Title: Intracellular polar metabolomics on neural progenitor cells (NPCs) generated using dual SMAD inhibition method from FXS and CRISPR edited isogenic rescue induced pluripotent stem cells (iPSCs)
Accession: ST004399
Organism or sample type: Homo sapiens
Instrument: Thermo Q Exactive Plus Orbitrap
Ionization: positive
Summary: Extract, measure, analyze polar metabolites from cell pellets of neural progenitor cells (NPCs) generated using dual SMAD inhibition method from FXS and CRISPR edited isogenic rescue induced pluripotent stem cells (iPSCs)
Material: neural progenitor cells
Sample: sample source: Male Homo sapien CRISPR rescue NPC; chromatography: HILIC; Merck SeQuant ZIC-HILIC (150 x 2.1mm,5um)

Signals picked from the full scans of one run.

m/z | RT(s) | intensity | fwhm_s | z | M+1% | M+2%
100.022 | 512 | 2.3e5 | 13 | - | - | -
283.015 | 512 | 1.3e5 | 14 | - | - | -
190.097 | 512 | 1.2e5 | 13 | - | - | -
226.107 | 512 | 1.0e5 | 16 | - | - | -
178.072 | 512 | 9.0e4 | 11 | - | - | -
237.196 | 512 | 8.0e4 | 11 | - | - | -
180.032 | 513 | 3.4e5 | 13 | - | - | -
76.022 | 513 | 1.9e5 | 7 | - | - | -
116.017 | 513 | 1.1e5 | 9 | - | - | -
138.091 | 513 | 1.1e5 | 27 | - | - | -
268.084 | 513 | 1.0e5 | 17 | - | - | -
118.090 | 513 | 8.9e4 | 11 | - | - | -
167.093 | 513 | 8.0e4 | 20 | - | - | -
519.179 | 515 | 5.3e5 | 11 | 1 | 20 | -
308.076 | 515 | 4.3e5 | 9 | - | - | -
162.022 | 515 | 4.0e5 | 13 | - | - | -
264.101 | 515 | 3.6e5 | 11 | - | - | -
653.121 | 515 | 1.6e5 | 10 | - | - | -
185.128 | 515 | 1.3e5 | 27 | - | - | -
119.061 | 515 | 1.2e5 | 18 | - | - | -
126.091 | 515 | 9.8e4 | 14 | - | - | -
89.072 | 515 | 9.0e4 | 23 | - | - | -
158.117 | 515 | 7.6e4 | 14 | - | - | -
541.161 | 516 | 1.9e5 | 6 | - | - | -
252.108 | 516 | 1.9e5 | 7 | - | - | -
106.106 | 517 | 5.4e5 | 62 | - | - | -
76.040 | 517 | 5.0e5 | 11 | - | - | -
216.063 | 517 | 4.1e5 | 13 | - | - | -
245.113 | 517 | 2.9e5 | 17 | - | - | -
477.113 | 517 | 2.9e5 | 10 | - | - | -
183.080 | 517 | 2.3e5 | 10 | - | - | -
91.055 | 517 | 1.6e5 | 38 | - | - | -
195.122 | 517 | 1.4e5 | 41 | - | - | -
136.087 | 517 | 1.2e5 | 21 | - | - | -
266.123 | 517 | 1.0e5 | 11 | - | - | -
230.102 | 517 | 9.1e4 | 13 | - | - | -
89.079 | 519 | 5.7e5 | 64 | - | - | -
131.047 | 519 | 3.7e5 | 10 | - | - | -
211.056 | 519 | 3.7e5 | 13 | - | - | -
226.037 | 519 | 3.5e5 | 10 | - | - | -
140.070 | 519 | 1.8e5 | 40 | - | - | -
240.086 | 519 | 1.5e5 | 7 | - | - | -
231.181 | 519 | 1.3e5 | 30 | - | - | -
166.046 | 519 | 1.2e5 | 20 | - | - | -
128.090 | 519 | 1.2e5 | 14 | - | - | -
85.029 | 520 | 6.6e5 | 11 | - | - | -
513.140 | 520 | 5.0e5 | 10 | - | - | -
333.060 | 520 | 2.9e5 | 7 | - | - | -
85.042 | 520 | 2.4e5 | 7 | - | - | -
252.082 | 520 | 2.3e5 | 11 | - | - | -
491.157 | 520 | 1.7e5 | 11 | - | - | -
192.065 | 520 | 1.5e5 | 7 | - | - | -
333.168 | 520 | 1.1e5 | 14 | - | - | -
136.076 | 520 | 9.2e4 | 27 | - | - | -
206.024 | 522 | 4.8e5 | 4 | - | - | -
284.032 | 522 | 4.2e5 | 23 | - | - | -
184.059 | 522 | 3.8e5 | 7 | - | - | -
73.077 | 522 | 1.6e5 | 6 | - | - | -
184.051 | 523 | 4.7e5 | 13 | - | - | -
505.083 | 523 | 4.2e5 | 6 | - | - | -
227.034 | 523 | 2.6e5 | 10 | - | - | -
180.138 | 523 | 1.3e5 | 28 | - | - | -
416.373 | 523 | 1.2e5 | 26 | - | - | -
582.210 | 525 | 6.2e5 | 11 | - | - | -
353.095 | 525 | 5.4e5 | 10 | - | - | -
166.026 | 525 | 3.0e5 | 14 | - | - | -
140.011 | 525 | 2.3e5 | 14 | - | - | -
417.142 | 525 | 1.7e5 | 17 | - | - | -
378.124 | 526 | 6.5e5 | 14 | 2 | 34 | -
405.095 | 526 | 2.0e5 | 11 | - | - | -
163.079 | 526 | 1.8e5 | 13 | - | - | -
136.064 | 526 | 1.6e5 | 13 | - | - | -
182.866 | 526 | 1.5e5 | 10 | - | - | -
286.591 | 527 | 5.0e5 | 8 | 2 | 36 | -
592.161 | 527 | 3.5e5 | 8 | - | - | -
301.152 | 527 | 1.4e5 | 14 | - | - | -
183.995 | 529 | 6.3e5 | 16 | - | - | -
578.227 | 529 | 3.9e5 | 10 | - | - | -
487.072 | 529 | 3.7e5 | 16 | - | - | -
469.657 | 529 | 3.5e5 | 13 | - | - | -
408.107 | 529 | 2.1e5 | 8 | - | - | -
159.076 | 529 | 2.1e5 | 24 | - | - | -
221.186 | 529 | 1.8e5 | 18 | - | - | -
473.138 | 530 | 2.1e5 | 11 | - | - | -
88.040 | 532 | 6.3e5 | 14 | - | - | -
265.079 | 532 | 4.4e5 | 20 | - | - | -
264.054 | 532 | 4.3e5 | 18 | - | - | -
116.034 | 532 | 2.4e5 | 10 | - | - | -
396.164 | 532 | 2.3e5 | 16 | - | - | -
294.579 | 532 | 2.0e5 | 13 | - | - | -
449.087 | 533 | 3.6e5 | 16 | - | - | -
71.074 | 533 | 2.0e5 | 18 | - | - | -
318.177 | 533 | 1.9e5 | 7 | - | - | -
198.124 | 533 | 1.5e5 | 34 | - | - | -
142.134 | 533 | 9.3e4 | 31 | - | - | -
339.080 | 534 | 2.6e5 | 9 | - | - | -
248.233 | 534 | 9.0e4 | 16 | - | - | -
213.094 | 534 | 8.1e4 | 6 | - | - | -
316.190 | 536 | 5.2e5 | 17 | - | - | -
231.181 | 536 | 1.0e5 | 11 | - | - | -
136.087 | 536 | 9.9e4 | 61 | - | - | -
250.118 | 536 | 8.5e4 | 37 | - | - | -
141.051 | 537 | 2.9e5 | 13 | - | - | -
223.165 | 537 | 1.5e5 | 33 | - | - | -
219.106 | 537 | 1.2e5 | 37 | - | - | -
105.122 | 537 | 1.2e5 | 7 | - | - | -
236.091 | 537 | 1.1e5 | 141 | - | - | -
129.139 | 539 | 1.2e5 | 14 | - | - | -
119.085 | 539 | 9.9e4 | 40 | - | - | -
188.139 | 539 | 9.7e4 | 29 | - | - | -
106.099 | 539 | 8.1e4 | 10 | - | - | -
178.086 | 539 | 6.3e4 | 9 | - | - | -
332.331 | 540 | 5.7e5 | 6 | - | - | -
294.202 | 540 | 2.0e5 | 14 | - | - | -
132.150 | 540 | 1.7e5 | 14 | - | - | -
204.123 | 540 | 1.3e5 | 27 | - | - | -
146.129 | 540 | 1.2e5 | 29 | - | - | -
175.144 | 540 | 1.1e5 | 39 | - | - | -
239.160 | 540 | 9.6e4 | 7 | - | - | -
136.056 | 540 | 9.0e4 | 9 | - | - | -
148.080 | 540 | 8.4e4 | 20 | - | - | -
167.154 | 540 | 8.2e4 | 11 | - | - | -
255.155 | 540 | 6.2e4 | 7 | - | - | -
73.085 | 540 | 6.1e4 | 9 | - | - | -
161.128 | 542 | 8.4e4 | 26 | - | - | -
180.044 | 542 | 6.2e4 | 16 | - | - | -
139.018 | 543 | 6.1e5 | 37 | - | - | -
431.072 | 543 | 2.7e5 | 9 | - | - | -
308.064 | 543 | 2.4e5 | 10 | - | - | -
203.102 | 543 | 9.5e4 | 91 | - | - | -
105.074 | 543 | 7.1e4 | 14 | - | - | -
131.162 | 543 | 7.0e4 | 7 | - | - | -
132.077 | 544 | 3.6e5 | 11 | - | - | -
184.097 | 544 | 1.6e5 | 13 | - | - | -
192.032 | 544 | 1.5e5 | 10 | - | - | -
261.126 | 544 | 1.2e5 | 16 | - | - | -
136.066 | 544 | 9.6e4 | 26 | - | - | -
136.097 | 544 | 8.6e4 | 58 | - | - | -
254.102 | 544 | 8.0e4 | 90 | - | - | -
214.107 | 544 | 7.8e4 | 7 | - | - | -
130.123 | 544 | 6.6e4 | 14 | - | - | -
124.052 | 544 | 6.5e4 | 14 | - | - | -
88.112 | 546 | 2.2e5 | 64 | - | - | -
120.066 | 546 | 1.5e5 | 26 | - | - | -
428.275 | 546 | 1.4e5 | 37 | - | - | -
146.027 | 546 | 1.4e5 | 6 | - | - | -
292.102 | 546 | 1.1e5 | 10 | - | - | -
210.076 | 546 | 9.7e4 | 14 | - | - | -
109.029 | 546 | 7.4e4 | 10 | - | - | -
405.009 | 547 | 5.4e5 | 11 | - | - | -
422.035 | 547 | 2.6e5 | 13 | - | - | -
282.118 | 547 | 1.5e5 | 16 | - | - | -
118.090 | 547 | 1.1e5 | 17 | - | - | -
161.165 | 547 | 9.4e4 | 43 | - | - | -
222.116 | 547 | 9.4e4 | 16 | - | - | -
625.115 | 547 | 7.9e4 | 10 | - | - | -
163.112 | 547 | 7.2e4 | 9 | - | - | -
112.051 | 549 | 6.4e5 | 24 | - | - | -
630.071 | 549 | 2.6e5 | 16 | - | - | -
182.165 | 549 | 9.3e4 | 16 | - | - | -
212.212 | 549 | 8.3e4 | 44 | - | - | -
150.112 | 549 | 6.0e4 | 23 | - | - | -
168.065 | 550 | 4.8e5 | 20 | - | - | -
324.059 | 550 | 3.7e5 | 10 | - | - | -
191.066 | 550 | 1.5e5 | 11 | - | - | -
615.154 | 550 | 1.3e5 | 11 | - | - | -
276.119 | 550 | 1.1e5 | 9 | - | - | -
653.146 | 550 | 1.1e5 | 9 | - | - | -
81.034 | 550 | 8.6e4 | 69 | - | - | -
260.053 | 550 | 7.9e4 | 7 | - | - | -
197.128 | 552 | 1.2e5 | 36 | - | - | -
235.107 | 552 | 1.1e5 | 41 | - | - | -
136.056 | 552 | 7.5e4 | 9 | - | - | -
158.165 | 552 | 6.4e4 | 20 | - | - | -
315.206 | 552 | 5.8e4 | 11 | - | - | -
82.014 | 553 | 2.4e5 | 38 | - | - | -
156.991 | 553 | 9.8e4 | 29 | - | - | -
225.123 | 553 | 9.4e4 | 30 | - | - | -
224.091 | 553 | 8.2e4 | 57 | - | - | -
143.048 | 553 | 6.6e4 | 14 | - | - | -
177.095 | 553 | 5.8e4 | 7 | - | - | -
339.264 | 553 | 5.5e4 | 11 | - | - | -
270.097 | 553 | 5.4e4 | 17 | - | - | -
167.081 | 554 | 5.3e5 | 30 | - | - | -
70.066 | 554 | 4.6e5 | 33 | - | - | -
213.123 | 554 | 3.4e5 | 40 | - | - | -
264.191 | 554 | 1.9e5 | 14 | - | - | -
144.113 | 554 | 1.6e5 | 34 | - | - | -
236.139 | 554 | 1.3e5 | 21 | - | - | -
121.076 | 554 | 1.1e5 | 41 | - | - | -
154.097 | 554 | 1.0e5 | 41 | - | - | -
190.097 | 554 | 9.4e4 | 30 | - | - | -
230.140 | 554 | 9.0e4 | 99 | - | - | -
180.102 | 554 | 8.1e4 | 49 | - | - | -
255.154 | 554 | 7.7e4 | 9 | - | - | -
180.138 | 554 | 7.6e4 | 10 | - | - | -
358.218 | 554 | 7.4e4 | 6 | - | - | -
239.160 | 554 | 6.1e4 | 10 | - | - | -
280.186 | 556 | 3.8e5 | 11 | - | - | -
177.102 | 556 | 2.7e5 | 29 | - | - | -
209.149 | 556 | 2.1e5 | 13 | - | - | -
120.102 | 556 | 1.8e5 | 61 | - | - | -
159.149 | 556 | 1.3e5 | 36 | - | - | -
183.080 | 556 | 1.3e5 | 10 | - | - | -
192.113 | 556 | 1.1e5 | 36 | - | - | -
112.112 | 556 | 1.1e5 | 11 | - | - | -
175.086 | 556 | 1.0e5 | 31 | - | - | -
254.150 | 556 | 9.3e4 | 19 | - | - | -
173.128 | 556 | 9.2e4 | 68 | - | - | -
279.686 | 556 | 9.1e4 | 14 | - | - | -
136.055 | 556 | 8.8e4 | 26 | - | - | -
250.176 | 556 | 7.5e4 | 7 | - | - | -
225.144 | 556 | 7.1e4 | 7 | - | - | -
176.070 | 556 | 6.8e4 | 37 | - | - | -
252.192 | 556 | 6.0e4 | 7 | - | - | -
200.139 | 556 | 5.3e4 | 14 | - | - | -
330.073 | 557 | 2.4e5 | 13 | - | - | -
241.985 | 557 | 1.6e5 | 7 | - | - | -
129.139 | 557 | 1.4e5 | 10 | - | - | -
106.100 | 557 | 1.3e5 | 14 | - | - | -
72.045 | 557 | 7.8e4 | 56 | - | - | -
253.118 | 557 | 7.7e4 | 10 | - | - | -
219.134 | 557 | 6.4e4 | 34 | - | - | -
146.165 | 559 | 4.3e5 | 14 | - | - | -
268.186 | 559 | 1.0e5 | 7 | - | - | -
189.123 | 559 | 9.7e4 | 74 | - | - | -
156.150 | 559 | 8.5e4 | 30 | - | - | -
326.228 | 559 | 7.8e4 | 11 | - | - | -
195.134 | 559 | 7.7e4 | 9 | - | - | -
324.130 | 559 | 7.6e4 | 60 | - | - | -
180.113 | 559 | 7.4e4 | 13 | - | - | -
231.181 | 559 | 7.2e4 | 11 | - | - | -
75.057 | 559 | 6.0e4 | 20 | - | - | -
231.097 | 560 | 3.9e5 | 16 | - | - | -
176.118 | 560 | 2.4e5 | 27 | - | - | -
364.993 | 560 | 1.4e5 | 6 | - | - | -
118.091 | 560 | 1.0e5 | 24 | - | - | -
217.118 | 560 | 8.4e4 | 21 | - | - | -
143.118 | 560 | 7.3e4 | 41 | - | - | -
164.128 | 560 | 7.0e4 | 47 | - | - | -
130.106 | 560 | 4.6e4 | 13 | - | - | -
343.012 | 562 | 6.0e5 | 9 | - | - | -
164.008 | 562 | 5.5e5 | 16 | - | - | -
205.022 | 562 | 3.6e5 | 11 | - | - | -
466.020 | 562 | 2.6e5 | 7 | - | - | -
305.027 | 562 | 2.1e5 | 10 | - | - | -
246.049 | 562 | 1.4e5 | 10 | - | - | -
144.102 | 562 | 1.2e5 | 37 | - | - | -
73.077 | 562 | 1.1e5 | 39 | - | - | -
89.071 | 562 | 7.9e4 | 49 | - | - | -
166.134 | 562 | 7.7e4 | 31 | - | - | -
91.095 | 562 | 6.6e4 | 19 | - | - | -
220.003 | 563 | 7.0e5 | 11 | - | - | -
424.064 | 563 | 3.5e5 | 9 | - | - | -
589.029 | 563 | 1.3e5 | 7 | - | - | -
120.966 | 563 | 1.0e5 | 16 | - | - | -
402.991 | 563 | 8.1e4 | 9 | - | - | -
239.149 | 563 | 7.8e4 | 41 | - | - | -
223.033 | 563 | 7.5e4 | 9 | - | - | -
192.138 | 563 | 5.6e4 | 13 | - | - | -
349.054 | 563 | 5.4e4 | 9 | - | - | -
206.025 | 564 | 1.6e5 | 77 | - | - | -
268.127 | 564 | 8.5e4 | 30 | - | - | -
212.105 | 564 | 8.1e4 | 16 | - | - | -
277.061 | 564 | 5.9e4 | 9 | - | - | -
545.987 | 566 | 1.7e5 | 9 | - | - | -
184.065 | 566 | 1.2e5 | 10 | - | - | -
302.999 | 566 | 1.2e5 | 11 | - | - | -
91.054 | 566 | 1.1e5 | 14 | - | - | -
125.000 | 566 | 8.0e4 | 10 | - | - | -
236.112 | 566 | 7.3e4 | 47 | - | - | -
143.023 | 566 | 5.3e4 | 9 | - | - | -
299.970 | 567 | 3.1e5 | 13 | - | - | -
164.118 | 567 | 2.9e5 | 19 | - | - | -
187.144 | 567 | 2.6e5 | 6 | - | - | -
422.978 | 567 | 2.1e5 | 9 | - | - | -
492.008 | 567 | 1.4e5 | 11 | - | - | -
126.091 | 567 | 1.2e5 | 93 | - | - | -
156.102 | 567 | 1.1e5 | 17 | - | - | -
118.082 | 567 | 1.0e5 | 19 | - | - | -
135.092 | 567 | 9.4e4 | 27 | - | - | -
178.086 | 567 | 8.7e4 | 30 | - | - | -
104.104 | 567 | 7.2e4 | 14 | - | - | -
114.128 | 567 | 6.2e4 | 7 | - | - | -
148.087 | 567 | 5.5e4 | 13 | - | - | -
165.102 | 569 | 3.8e5 | 20 | - | - | -
195.106 | 569 | 2.3e5 | 136 | - | - | -
502.944 | 569 | 2.2e5 | 7 | - | - | -
205.004 | 569 | 1.7e5 | 24 | - | - | -
457.926 | 569 | 1.1e5 | 9 | - | - | -
94.045 | 569 | 9.3e4 | 69 | - | - | -
400.975 | 569 | 7.9e4 | 11 | - | - | -
310.095 | 569 | 7.2e4 | 19 | - | - | -
100.040 | 569 | 5.1e4 | 24 | - | - | -
379.936 | 570 | 3.3e5 | 11 | - | - | -
519.869 | 570 | 8.2e4 | 14 | - | - | -
481.884 | 570 | 7.4e4 | 7 | - | - | -
222.097 | 570 | 6.5e4 | 10 | - | - | -
161.096 | 570 | 6.0e4 | 27 | - | - | -
130.159 | 572 | 7.0e5 | 6 | - | - | -
277.967 | 572 | 1.0e5 | 16 | - | - | -
220.133 | 572 | 6.6e4 | 29 | - | - | -
459.902 | 573 | 4.0e5 | 13 | - | - | -
357.933 | 573 | 4.0e5 | 14 | 1 | 16 | -
300.983 | 573 | 2.8e5 | 17 | - | - | -
263.123 | 573 | 1.7e5 | 13 | - | - | -
176.961 | 573 | 1.3e5 | 17 | - | - | -
275.934 | 573 | 1.1e5 | 16 | - | - | -
244.033 | 573 | 6.3e4 | 14 | - | - | -
416.860 | 574 | 6.1e5 | 13 | - | - | -
336.894 | 574 | 4.2e5 | 16 | - | - | -
414.884 | 574 | 2.4e5 | 17 | - | - | -
259.956 | 574 | 1.6e5 | 16 | - | - | -
335.073 | 574 | 1.3e5 | 10 | - | - | -
256.928 | 574 | 1.1e5 | 21 | - | - | -
599.835 | 574 | 1.0e5 | 11 | - | - | -
373.911 | 574 | 9.7e4 | 16 | - | - | -
91.054 | 574 | 9.0e4 | 17 | - | - | -
112.040 | 574 | 8.0e4 | 110 | - | - | -
145.062 | 574 | 4.7e4 | 7 | - | - | -
218.984 | 576 | 2.9e5 | 39 | - | - | -
198.080 | 576 | 2.0e5 | 37 | - | - | -
98.984 | 576 | 1.5e5 | 19 | - | - | -
119.085 | 576 | 8.9e4 | 49 | - | - | -
263.081 | 576 | 8.3e4 | 24 | - | - | -
316.961 | 576 | 6.2e4 | 16 | - | - | -
161.980 | 576 | 5.3e4 | 11 | - | - | -
177.066 | 576 | 5.3e4 | 17 | - | - | -
430.861 | 576 | 4.8e4 | 10 | - | - | -
156.138 | 576 | 4.5e4 | 10 | - | - | -
120.081 | 576 | 4.1e4 | 11 | - | - | -
223.074 | 577 | 5.0e5 | 11 | - | - | -
204.007 | 577 | 1.1e5 | 37 | - | - | -
170.096 | 577 | 8.7e4 | 43 | - | - | -
556.793 | 577 | 8.0e4 | 10 | - | - | -
282.119 | 577 | 6.8e4 | 21 | - | - | -
148.080 | 577 | 6.4e4 | 24 | - | - | -
118.083 | 577 | 6.2e4 | 17 | - | - | -
476.827 | 579 | 1.2e5 | 14 | - | - | -
163.112 | 579 | 7.3e4 | 53 | - | - | -
266.123 | 579 | 7.2e4 | 36 | - | - | -
186.112 | 579 | 5.1e4 | 21 | - | - | -
243.026 | 579 | 4.8e4 | 13 | - | - | -
319.072 | 580 | 2.5e5 | 11 | - | - | -
462.066 | 580 | 1.5e5 | 14 | - | - | -
438.842 | 580 | 1.1e5 | 17 | - | - | -
183.076 | 580 | 9.2e4 | 41 | - | - | -
482.996 | 580 | 8.2e4 | 11 | - | - | -
163.133 | 580 | 5.2e4 | 11 | - | - | -
396.860 | 582 | 1.7e5 | 19 | - | - | -
221.017 | 582 | 8.4e4 | 40 | - | - | -
109.029 | 582 | 7.4e4 | 31 | - | - | -
118.090 | 582 | 6.4e4 | 11 | - | - | -
383.217 | 582 | 4.5e4 | 19 | - | - | -
118.082 | 583 | 8.6e4 | 17 | - | - | -
123.051 | 583 | 6.4e4 | 21 | - | - | -
389.131 | 584 | 1.1e5 | 10 | - | - | -
161.071 | 584 | 1.0e5 | 91 | - | - | -
239.102 | 584 | 7.9e4 | 11 | - | - | -
207.113 | 584 | 6.9e4 | 10 | - | - | -
146.081 | 586 | 7.0e5 | 340 | - | - | -
112.051 | 586 | 4.9e5 | 14 | - | - | -
456.840 | 586 | 1.1e5 | 19 | - | - | -
215.081 | 586 | 7.1e4 | 11 | - | - | -
132.115 | 586 | 6.4e4 | 9 | - | - | -
218.081 | 586 | 6.2e4 | 29 | - | - | -
358.876 | 586 | 6.0e4 | 14 | - | - | -
144.138 | 586 | 5.2e4 | 26 | - | - | -
87.056 | 586 | 5.0e4 | 19 | - | - | -
188.092 | 587 | 2.0e5 | 117 | - | - | -
202.107 | 587 | 1.2e5 | 21 | - | - | -
316.894 | 587 | 1.1e5 | 19 | - | - | -
146.137 | 587 | 1.1e5 | 14 | - | - | -
241.118 | 587 | 8.8e4 | 60 | - | - | -
225.123 | 587 | 7.2e4 | 17 | - | - | -
111.064 | 587 | 6.4e4 | 11 | - | - | -
142.948 | 587 | 5.5e4 | 7 | - | - | -
259.190 | 587 | 5.1e4 | 24 | - | - | -
137.107 | 587 | 5.1e4 | 10 | - | - | -
271.128 | 587 | 5.0e4 | 11 | - | - | -
268.063 | 587 | 4.7e4 | 13 | - | - | -
170.081 | 589 | 3.1e5 | 61 | - | - | -
124.052 | 589 | 8.0e4 | 43 | - | - | -
273.036 | 589 | 7.6e4 | 9 | - | - | -
91.095 | 589 | 7.0e4 | 17 | - | - | -
178.105 | 589 | 6.7e4 | 9 | - | - | -
147.084 | 590 | 6.3e4 | 17 | - | - | -
268.080 | 590 | 5.7e4 | 11 | - | - | -
259.128 | 590 | 4.8e4 | 11 | - | - | -
150.055 | 591 | 1.0e5 | 126 | - | - | -
103.087 | 591 | 6.8e4 | 16 | - | - | -
156.991 | 591 | 6.7e4 | 19 | - | - | -
88.040 | 593 | 9.4e4 | 19 | - | - | -
222.097 | 593 | 5.8e4 | 13 | - | - | -
145.062 | 593 | 5.4e4 | 7 | - | - | -
149.092 | 594 | 4.5e5 | 101 | - | - | -
186.016 | 594 | 1.7e5 | 10 | - | - | -
214.099 | 594 | 1.4e5 | 46 | - | - | -
136.056 | 594 | 1.3e5 | 44 | - | - | -
287.123 | 594 | 6.6e4 | 23 | - | - | -
